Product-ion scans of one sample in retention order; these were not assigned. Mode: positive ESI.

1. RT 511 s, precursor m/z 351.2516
75.0253	22
86.0967	53
126.0024	21
138.0486	22
184.0741	795
185.0783	23
239.2392	79
247.0862	26
256.2653	54
259.2007	25
259.9865	22
264.2693	370
265.0191	24
265.2707	87
266.2741	95
291.2594	26
305.2509	27
309.1225	22
313.2937	29
315.2233	28
316.0948	24
329.2115	28
340.8629	24
342.2391	24
343.2882	177
344.2919	31
349.1877	55
351.2513	999

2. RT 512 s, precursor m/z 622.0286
83.0848	54
97.1014	54
133.0783	57
147.1167	50
177.1500	66
243.9405	71
248.9717	59
323.2786	61
327.2921	52
328.1870	80
349.9694	82
351.2507	68
351.9557	70
380.1839	57
435.7576	89
454.0155	63
477.9900	70
480.3671	70
534.1408	63
540.0038	139
559.0066	68
575.1695	64
619.3888	86
619.4384	114
619.8868	54
620.3965	132
620.4398	63
622.0300	999

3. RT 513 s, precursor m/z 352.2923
82.0659	68
124.9976	77
133.0622	39
184.0296	59
184.0743	989
185.0757	80
203.1533	39
214.0846	54
239.2337	49
245.2090	38
256.2640	145
263.2390	72
264.2311	58
264.2697	999
265.0470	37
265.0972	38
265.2647	68
266.2410	38
281.1849	45
299.2322	39
310.1375	66
319.1250	41
331.3155	48
343.2446	42
343.2821	359
343.7620	58
343.7951	97
350.2501	83

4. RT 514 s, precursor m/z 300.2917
85.0997	100
95.0841	55
99.0797	96
123.1118	164
129.0714	64
136.0708	77
151.1460	129
171.9249	100
191.1777	71
204.8858	58
213.0376	51
226.1678	109
235.8936	132
239.0402	74
239.2353	138
253.1338	71
258.9119	125
263.0122	103
264.0559	71
265.2577	116
271.2476	64
276.1463	93
281.0244	51
282.2827	177
283.2800	122
284.2764	61
298.1688	183
300.2934	999

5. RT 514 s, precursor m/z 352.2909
81.0686	57
83.0825	53
88.0388	47
95.0846	44
104.1012	59
107.0865	45
109.0998	69
124.9994	77
184.0728	999
191.1761	49
239.2329	85
256.2638	79
257.2627	59
264.2695	845
265.2639	277
266.2763	47
283.9641	49
291.1048	51
309.9412	73
321.1230	99
331.2182	73
332.0692	53
337.2832	89
343.2842	257
343.7919	133
344.2910	47
350.1794	107
350.2426	47

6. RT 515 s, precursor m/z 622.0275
184.0722	152
229.9254	42
274.9326	42
289.9459	60
321.2443	56
322.2702	99
331.9601	56
333.9572	46
346.1507	45
353.8707	39
371.2480	54
421.9137	39
437.2568	41
439.3466	43
460.1541	50
475.9898	56
477.9829	52
483.3658	64
495.8334	45
529.6982	45
555.2462	50
558.0182	64
559.8279	53
565.1671	45
606.5182	42
619.4273	46
620.4587	66
622.0320	999

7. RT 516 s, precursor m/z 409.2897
113.0051	79
136.9324	107
162.9460	81
169.0263	259
172.9550	74
180.9573	91
186.0993	71
204.0600	74
264.2751	137
265.0965	96
284.2731	63
295.2044	76
314.1826	63
331.2245	76
341.1853	61
345.2124	96
360.3855	86
367.1973	122
368.2257	58
371.2694	461
371.7518	119
380.2666	127
380.7188	112
380.7644	76
386.2850	84
389.2266	79
389.2737	104
409.2906	999

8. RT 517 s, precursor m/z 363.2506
114.1318	79
122.0973	114
149.0241	110
167.0807	145
184.0724	145
190.1328	118
211.0190	79
221.0818	75
228.9098	149
244.9405	158
284.9342	123
304.2090	123
304.9248	123
315.0466	105
329.2077	105
329.2493	88
342.9402	110
344.3250	79
345.2494	101
360.8822	75
361.1756	324
361.2673	70
363.2520	999

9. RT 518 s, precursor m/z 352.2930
81.0695	62
82.0689	42
107.0823	70
111.1166	34
125.0021	72
135.1123	44
139.0359	55
143.0094	40
151.0964	44
161.0144	38
168.0438	34
184.0160	34
184.0732	999
184.2016	30
185.0735	60
186.0812	39
246.1246	34
251.2775	42
256.2664	55
264.2700	917
265.2783	51
315.2646	67
320.3581	35
329.6795	43
335.1786	32
343.2798	223
343.7878	56
350.3054	28

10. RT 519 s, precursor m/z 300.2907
85.1001	88
86.0579	126
88.0418	92
113.1196	80
141.0983	126
163.0932	92
183.1210	61
184.0272	111
184.9530	54
198.1871	84
199.1171	61
228.9729	84
231.0592	88
247.9826	92
254.2824	107
257.1309	122
259.8902	50
263.2381	218
268.1193	92
272.3038	84
279.1465	153
281.0898	50
282.2766	122
285.1284	115
297.0930	107
298.1388	84
300.2878	999

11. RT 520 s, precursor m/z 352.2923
85.1014	35
86.9779	27
117.0743	23
124.9974	44
148.1166	28
149.0991	25
165.1244	25
165.1654	23
184.0737	999
185.0766	30
204.0421	33
208.2060	32
239.2276	30
245.2245	48
264.1105	40
264.2676	431
265.2698	91
293.0445	32
301.2312	24
308.2553	36
322.7672	35
331.3019	23
332.2297	31
333.2869	32
340.1302	23
343.2889	154
343.7964	73
350.3386	25

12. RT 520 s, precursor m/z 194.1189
133.9729	103
135.0483	221
147.9532	50
169.9751	68
190.9844	59
194.1167	999

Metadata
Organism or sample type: Mus musculus
Acquired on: maXis
Sample: material: fetal intestine; treatment: poly I:C, Streptococcus
Study: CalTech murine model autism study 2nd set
